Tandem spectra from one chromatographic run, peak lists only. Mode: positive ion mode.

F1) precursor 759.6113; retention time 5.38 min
(184.0735;27)  (701.5585;100)  (759.6053;18)

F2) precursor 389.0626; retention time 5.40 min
(116.9686;30)  (195.0364;100)  (371.0555;20)  (389.0654;6)

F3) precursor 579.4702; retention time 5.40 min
(59.0629;20)  (165.0925;2)  (307.2982;2)  (399.3667;4)  (401.3802;3)  (427.3409;1)  (429.3606;4)  (429.3809;12)  (444.3884;2)  (445.3692;30)  (445.3972;1)  (461.3873;2)  (503.4123;16)  (508.4708;1)  (521.4175;13)  (521.4490;2)  (526.4630;5)  (528.2507;1)  (543.4772;3)  (544.4725;2)  (561.4571;5)  (561.4990;4)  (562.4960;11)  (579.4721;100)

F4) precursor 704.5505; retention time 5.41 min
(184.0740;100)  (185.0771;46)  (186.0790;34)  (187.0796;5)  (686.5587;5)

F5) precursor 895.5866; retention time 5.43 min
(184.0736;20)  (701.5596;100)  (895.5860;18)

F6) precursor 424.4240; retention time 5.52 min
(59.0630;100)  (149.0246;5)  (162.9404;7)  (239.1479;13)  (250.2498;9)  (364.2592;20)  (424.4235;36)

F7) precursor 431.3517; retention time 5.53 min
(57.0721;1)  (116.9672;2)  (137.0592;1)  (151.0743;5)  (165.0524;1)  (165.0901;3)  (166.0937;2)  (167.0690;13)  (167.0968;1)  (177.0966;2)  (179.0682;1)  (179.1053;2)  (181.0797;1)  (189.0906;1)  (189.1217;1)  (191.1080;1)  (193.0842;2)  (195.0346;6)  (201.1197;1)  (203.1082;2)  (205.1211;1)  (206.1290;1)  (207.1012;2)  (217.1208;1)  (221.1160;2)  (235.1369;1)  (237.0825;12)  (291.2002;1)  (305.2071;1)  (319.2596;1)  (333.2544;1)  (395.3275;1)  (403.3583;1)  (413.3369;3)  (413.3616;1)  (431.3564;100)

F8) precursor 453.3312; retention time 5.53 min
(133.0849;1)  (187.0383;23)  (195.0380;1)  (195.1141;3)  (217.0202;3)  (259.0670;16)  (259.2966;2)  (392.9682;1)  (393.1543;2)  (420.3550;3)  (435.3582;1)  (435.3799;9)  (435.3971;2)  (453.3346;100)

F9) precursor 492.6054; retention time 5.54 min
(59.0630;5)  (89.0614;5)  (100.1091;6)  (133.0885;4)  (195.1210;10)  (251.0467;35)  (307.1066;47)  (363.1703;100)  (419.2331;83)  (419.2894;10)  (429.3705;55)  (431.3596;18)  (475.2940;88)  (475.3301;17)

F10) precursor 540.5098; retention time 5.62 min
(59.0630;40)  (89.0615;20)  (133.0843;49)  (177.1185;33)  (195.0320;5)  (221.1362;21)  (327.2078;100)  (523.4075;24)  (540.5111;80)

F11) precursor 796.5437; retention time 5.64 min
(184.0704;2)  (465.2358;1)  (528.4728;3)  (591.4908;2)  (613.4827;10)  (652.4686;4)  (711.5423;13)  (712.5464;1)  (737.4771;9)  (738.5040;1)  (796.5406;100)

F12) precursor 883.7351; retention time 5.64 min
(184.0739;17)  (437.3606;35)  (469.3241;25)  (469.3646;100)  (689.5023;5)  (689.5555;79)  (883.7391;17)

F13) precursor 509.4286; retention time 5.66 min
(59.0630;52)  (165.0886;4)  (238.1462;5)  (293.2121;4)  (390.9698;9)  (391.3299;3)  (409.3305;13)  (448.9871;7)  (448.9961;12)  (451.3784;35)  (474.3712;9)  (509.4247;100)

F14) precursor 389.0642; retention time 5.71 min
(116.9682;26)  (134.9781;4)  (195.0360;100)  (371.0555;20)  (389.0661;7)

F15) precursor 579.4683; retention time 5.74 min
(59.0632;13)  (403.3478;4)  (429.3534;6)  (439.2016;2)  (445.3633;27)  (503.4096;9)  (521.3658;2)  (526.4569;2)  (537.1041;7)  (544.4699;7)  (564.4365;24)  (579.4748;100)

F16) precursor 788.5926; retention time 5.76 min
(184.0731;15)  (730.5349;100)  (788.5912;29)

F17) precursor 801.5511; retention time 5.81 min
(184.0722;48)  (185.0752;6)  (219.1737;100)  (784.5378;13)

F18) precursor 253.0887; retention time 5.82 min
(59.0631;46)  (116.9682;74)  (134.9785;5)  (195.0364;100)  (253.0899;12)

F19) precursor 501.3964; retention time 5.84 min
(117.0381;20)  (143.0856;5)  (199.1117;6)  (217.1269;4)  (341.3018;55)  (409.3503;13)  (483.3818;100)

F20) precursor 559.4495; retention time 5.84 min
(59.0622;70)  (365.1049;4)  (559.4496;100)

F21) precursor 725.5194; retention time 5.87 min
(542.4889;62)  (666.4814;100)

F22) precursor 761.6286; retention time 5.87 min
(184.0734;31)  (703.5733;100)  (761.6254;12)

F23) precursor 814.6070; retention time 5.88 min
(184.0726;13)  (756.5501;100)  (814.6017;16)

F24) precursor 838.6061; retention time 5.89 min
(184.0728;12)  (780.5502;100)  (838.6027;15)

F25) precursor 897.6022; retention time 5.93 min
(184.0734;20)  (703.5735;100)  (897.6003;17)

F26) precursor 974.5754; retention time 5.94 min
(184.0735;10)  (780.5485;100)  (974.5848;22)

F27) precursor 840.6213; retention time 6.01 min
(184.0736;12)  (782.5663;100)  (840.6204;13)

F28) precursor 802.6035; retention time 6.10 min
(184.0736;17)  (619.4678;8)  (743.4608;8)  (744.5537;100)

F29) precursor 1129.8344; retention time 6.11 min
(568.5125;2)  (666.4771;3)  (692.5038;5)  (693.4869;5)  (703.5922;2)  (725.5601;37)  (726.5522;13)  (726.5828;2)  (751.5216;3)  (751.5740;38)  (752.5710;14)  (752.6002;5)  (778.5372;3)  (804.5526;10)  (804.5748;2)  (805.5382;4)  (1129.8396;100)

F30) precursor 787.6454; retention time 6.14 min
(184.0731;29)  (727.5706;8)  (729.5891;100)

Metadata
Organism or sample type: Homo sapiens
Study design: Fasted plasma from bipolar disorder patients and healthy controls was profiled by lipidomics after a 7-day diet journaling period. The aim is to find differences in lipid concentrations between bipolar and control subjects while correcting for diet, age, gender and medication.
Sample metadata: material: fasted plasma; clinical group: bipolar disorder (type I); method: positive mode QTOF
Project: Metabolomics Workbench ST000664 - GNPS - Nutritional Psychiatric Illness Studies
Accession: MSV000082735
